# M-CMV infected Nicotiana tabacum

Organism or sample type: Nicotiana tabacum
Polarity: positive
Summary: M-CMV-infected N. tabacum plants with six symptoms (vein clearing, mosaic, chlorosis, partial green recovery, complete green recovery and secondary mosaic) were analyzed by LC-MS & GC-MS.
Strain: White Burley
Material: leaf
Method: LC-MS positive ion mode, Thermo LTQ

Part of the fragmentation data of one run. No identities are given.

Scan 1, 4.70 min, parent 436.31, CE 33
Very strong, above 50% of base peak: [401.27]
Strong, 20-50%: [419.10]
Weak, below 5%: [417.31, 418.49]

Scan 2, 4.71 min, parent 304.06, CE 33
Very strong, above 50% of base peak: [286.94]
Strong, 20-50%: [199.03]
Medium, 5-20%: [285.28, 286.30]
Weak, below 5%: [111.12, 271.41]

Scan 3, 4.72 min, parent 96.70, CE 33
Very strong, above 50% of base peak: [95.92]
Strong, 20-50%: [96.94]

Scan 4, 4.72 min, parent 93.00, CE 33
Very strong, above 50% of base peak: [60.94, 92.95]

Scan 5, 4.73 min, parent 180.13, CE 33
Very strong, above 50% of base peak: [133.01, 133.94, 163.05]
Strong, 20-50%: [131.95]
Medium, 5-20%: [135.00, 148.07, 161.21, 162.26]
Weak, below 5%: [145.02, 146.91, 151.11, 160.45, 180.05]

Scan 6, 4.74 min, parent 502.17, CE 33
Very strong, above 50% of base peak: [287.21]
Strong, 20-50%: [269.17]
Medium, 5-20%: [229.15, 259.35, 305.25, 449.32, 466.64, 467.28, 483.35, 484.45]
Weak, below 5%: [173.17, 175.11, 185.24, 190.94, 199.18, 203.18, 207.31, 213.33, 243.16, 301.28, 303.23, 382.57, 413.24, 431.56, 448.70, 458.51, 465.13, 469.54, 471.35]

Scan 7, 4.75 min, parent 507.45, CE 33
Very strong, above 50% of base peak: [327.33]
Strong, 20-50%: [329.41]
Medium, 5-20%: [203.06, 309.27, 328.44, 460.51, 461.57, 489.44, 490.46]
Weak, below 5%: [330.48]

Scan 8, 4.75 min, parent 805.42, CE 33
Very strong, above 50% of base peak: [611.34, 643.38, 773.54]
Strong, 20-50%: [772.89]
Medium, 5-20%: [642.73]
Weak, below 5%: [487.46, 490.37]

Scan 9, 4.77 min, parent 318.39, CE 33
Very strong, above 50% of base peak: [256.37]
Medium, 5-20%: [257.40, 300.46]

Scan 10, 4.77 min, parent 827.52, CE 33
Very strong, above 50% of base peak: [795.63]
Strong, 20-50%: [796.53]
Medium, 5-20%: [795.00]
Weak, below 5%: [541.35]

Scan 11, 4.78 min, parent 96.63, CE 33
Very strong, above 50% of base peak: [95.91, 96.97]

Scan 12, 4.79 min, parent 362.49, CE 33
Very strong, above 50% of base peak: [300.47]
Strong, 20-50%: [256.37]
Medium, 5-20%: [301.50, 344.51]
Weak, below 5%: [257.36]

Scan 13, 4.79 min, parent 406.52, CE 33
Very strong, above 50% of base peak: [300.48, 344.53]
Medium, 5-20%: [301.55, 345.52]
Weak, below 5%: [387.36]

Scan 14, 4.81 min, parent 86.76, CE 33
Very strong, above 50% of base peak: [86.84]
Weak, below 5%: [68.91]

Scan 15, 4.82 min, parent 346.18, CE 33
Very strong, above 50% of base peak: [212.96, 275.25, 293.19]
Strong, 20-50%: [311.17]
Medium, 5-20%: [172.95, 195.21, 310.40]
Weak, below 5%: [155.02, 235.23, 257.43]

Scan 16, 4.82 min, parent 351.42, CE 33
Very strong, above 50% of base peak: [235.24, 281.26, 333.32]
Medium, 5-20%: [253.15, 282.37, 315.45, 334.42]
Weak, below 5%: [236.32, 254.22, 263.11, 316.45]

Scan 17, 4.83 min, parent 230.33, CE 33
Very strong, above 50% of base peak: [212.27]
Medium, 5-20%: [213.23]
Weak, below 5%: [70.90]

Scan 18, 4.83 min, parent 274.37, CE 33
Very strong, above 50% of base peak: [212.28]
Medium, 5-20%: [213.41]
Weak, below 5%: [256.31, 257.27]

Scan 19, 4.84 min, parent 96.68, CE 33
Very strong, above 50% of base peak: [95.94]
Strong, 20-50%: [96.89]

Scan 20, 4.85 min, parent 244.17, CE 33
Very strong, above 50% of base peak: [226.18]

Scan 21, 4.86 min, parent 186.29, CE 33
Very strong, above 50% of base peak: [56.91, 70.97, 84.88]
Medium, 5-20%: [99.04, 109.90, 153.21, 167.02, 168.18, 169.07]
Weak, below 5%: [71.93, 85.97, 112.86, 153.91, 156.96]

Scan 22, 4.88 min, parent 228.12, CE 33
Very strong, above 50% of base peak: [175.08, 193.14, 211.17]
Strong, 20-50%: [210.29]
Weak, below 5%: [94.93, 96.87, 109.08, 151.02, 159.10]

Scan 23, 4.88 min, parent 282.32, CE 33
Very strong, above 50% of base peak: [250.27]
Medium, 5-20%: [251.29]

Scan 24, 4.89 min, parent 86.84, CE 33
Very strong, above 50% of base peak: [86.98]
Weak, below 5%: [68.73]

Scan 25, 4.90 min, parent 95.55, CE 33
Very strong, above 50% of base peak: [95.97]
Strong, 20-50%: [94.97]

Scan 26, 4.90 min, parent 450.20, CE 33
Very strong, above 50% of base peak: [415.34, 433.16]
Medium, 5-20%: [432.53]
Weak, below 5%: [287.18, 300.26, 313.50, 431.38]

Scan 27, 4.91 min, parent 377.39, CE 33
Very strong, above 50% of base peak: [359.31]
Medium, 5-20%: [219.28, 360.32]
Weak, below 5%: [341.32]

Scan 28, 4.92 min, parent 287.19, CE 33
Very strong, above 50% of base peak: [269.34, 270.35]
Strong, 20-50%: [268.50]
Medium, 5-20%: [87.93, 102.01, 105.98, 144.97, 199.03, 203.22, 213.16, 227.31, 229.26, 231.24, 244.23]
Weak, below 5%: [109.00, 119.04, 123.07, 133.08, 147.12, 149.02, 159.08, 161.01, 163.11, 173.14, 175.12, 177.23, 185.24, 187.15, 189.22, 201.08, 217.28, 226.41, 241.22, 243.22, 245.17, 259.34]

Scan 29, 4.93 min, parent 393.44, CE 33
Very strong, above 50% of base peak: [361.32]
Strong, 20-50%: [362.33]

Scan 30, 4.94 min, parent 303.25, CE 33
Very strong, above 50% of base peak: [285.32]
Strong, 20-50%: [267.27]
Medium, 5-20%: [177.14, 187.25, 227.32, 245.24, 259.22]
Weak, below 5%: [109.15, 159.27, 161.17, 205.25, 211.27, 215.16, 225.21, 233.25, 243.31, 256.27, 257.20]

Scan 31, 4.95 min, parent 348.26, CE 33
Very strong, above 50% of base peak: [213.05]
Medium, 5-20%: [173.07, 195.08, 295.22, 313.17]
Weak, below 5%: [312.42]

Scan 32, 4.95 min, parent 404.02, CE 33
Very strong, above 50% of base peak: [387.13]
Weak, below 5%: [369.31]

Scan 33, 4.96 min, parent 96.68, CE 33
Very strong, above 50% of base peak: [95.90]
Strong, 20-50%: [96.98]

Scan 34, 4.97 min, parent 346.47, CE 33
Very strong, above 50% of base peak: [284.36]
Medium, 5-20%: [285.40, 328.44]
Weak, below 5%: [329.47]

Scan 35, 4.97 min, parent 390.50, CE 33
Very strong, above 50% of base peak: [328.38]
Strong, 20-50%: [284.32, 329.44]
Medium, 5-20%: [285.36, 372.43]
Weak, below 5%: [373.41]

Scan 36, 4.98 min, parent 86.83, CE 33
Very strong, above 50% of base peak: [86.94]
Weak, below 5%: [68.95]

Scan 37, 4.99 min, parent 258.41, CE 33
Very strong, above 50% of base peak: [240.33]
Medium, 5-20%: [241.42]

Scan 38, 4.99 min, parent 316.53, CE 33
Very strong, above 50% of base peak: [280.34, 298.38]
Strong, 20-50%: [106.00, 299.38]
Medium, 5-20%: [281.36]
Weak, below 5%: [251.40, 256.25, 262.23, 263.28, 268.21]

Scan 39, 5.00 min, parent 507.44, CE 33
Very strong, above 50% of base peak: [327.36]
Strong, 20-50%: [329.45]
Medium, 5-20%: [194.99, 203.13, 328.33]
Weak, below 5%: [330.45, 489.47]

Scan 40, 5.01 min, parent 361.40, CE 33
Very strong, above 50% of base peak: [219.18, 343.31]
Medium, 5-20%: [220.17, 298.36, 342.42, 344.43]
Weak, below 5%: [299.46, 315.40, 325.19]
